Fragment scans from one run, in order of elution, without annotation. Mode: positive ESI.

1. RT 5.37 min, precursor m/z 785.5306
268.263 100
269.268 16
371.327 75
372.326 23
373.326 4
393.310 10
394.308 3

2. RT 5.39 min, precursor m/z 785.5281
139.109 28
195.108 44
199.109 28
253.067 34
268.260 100
277.143 33
282.931 38
291.203 33
303.187 28
319.141 45
347.035 29
349.186 30
364.025 28
367.157 49
367.245 29
403.086 30
417.225 28
474.856 35
493.207 35
533.112 33
575.337 39
589.147 31
606.273 32
669.306 32
684.792 30
685.380 35
712.456 35
782.299 29

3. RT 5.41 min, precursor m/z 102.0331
79.023 46
88.023 100
90.524 56
97.531 39
99.530 65

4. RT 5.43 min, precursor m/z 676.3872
97.063 33
98.104 43
171.103 33
194.128 46
195.173 33
227.121 38
291.196 34
295.155 43
295.192 40
298.954 44
321.208 58
334.856 38
337.107 69
337.237 100
338.135 43
338.171 36
340.282 46
343.191 36
413.267 43
455.261 44
471.258 37
485.778 40
486.282 39
501.288 38
531.763 35
589.402 40
606.263 38
674.544 40

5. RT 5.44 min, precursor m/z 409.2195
155.143 28
176.106 21
221.155 22
227.128 31
231.055 39
242.151 21
254.020 16
255.175 26
270.864 36
288.914 16
291.193 30
313.241 27
331.214 26
333.991 17
341.289 16
343.121 24
355.253 28
355.301 26
355.376 23
356.295 21
356.685 12
370.215 23
374.296 28
391.252 28
391.335 31
404.048 6
407.239 22
409.214 100

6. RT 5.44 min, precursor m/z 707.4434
93.076 72
127.112 44
171.101 39
184.069 94
203.177 56
209.160 49
215.104 49
235.134 43
287.129 46
345.230 58
348.269 62
363.154 100
364.162 40
365.160 48
367.233 52
369.270 45
369.297 83
381.880 63
383.169 88
395.143 60
456.029 46
463.322 56
464.319 39
482.576 58
571.124 43
648.426 84
655.339 46
664.833 39

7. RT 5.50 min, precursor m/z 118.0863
82.013 16
118.087 100

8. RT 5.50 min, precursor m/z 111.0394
87.005 89
88.024 77
96.008 100
97.026 84
100.031 75

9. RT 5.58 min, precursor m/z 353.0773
133.103 35
149.099 44
189.095 35
213.140 38
231.986 35
292.987 37
312.211 30
336.375 19
351.210 35
353.081 100

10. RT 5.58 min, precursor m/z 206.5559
105.033 100
149.102 20
160.997 20
179.007 19
184.017 15
195.076 25
197.011 33
204.028 15
204.056 31

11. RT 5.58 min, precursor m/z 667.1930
165.090 15
205.126 13
215.165 10
250.056 15
251.120 11
259.159 13
295.151 13
307.208 18
309.173 14
323.939 11
337.112 11
337.197 12
346.180 12
353.079 100
353.135 15
354.085 43
355.076 14
355.178 12
391.134 13
403.113 13
410.257 12
415.261 14
420.296 12
460.361 14
512.756 14
592.335 14
602.812 13
665.392 14

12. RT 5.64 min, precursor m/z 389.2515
149.021 40
150.026 50
151.111 29
171.096 57
189.114 47
189.877 19
190.044 16
201.146 100
219.031 52
227.126 90
228.845 6
229.028 30
246.289 9
259.166 50
290.176 45
325.232 29
328.928 53
347.187 35
364.260 25
369.263 36
371.232 29
371.254 53
372.229 40
374.199 47
385.060 49
385.146 48
387.251 24

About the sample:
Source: Homo sapiens
MS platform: maXis
Treatment: common beauty products applied
Material: skin swab, Foot
Time: week 5.5
Clinical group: healthy
Method: C18 positive ESI, maXis Q-TOF
Study: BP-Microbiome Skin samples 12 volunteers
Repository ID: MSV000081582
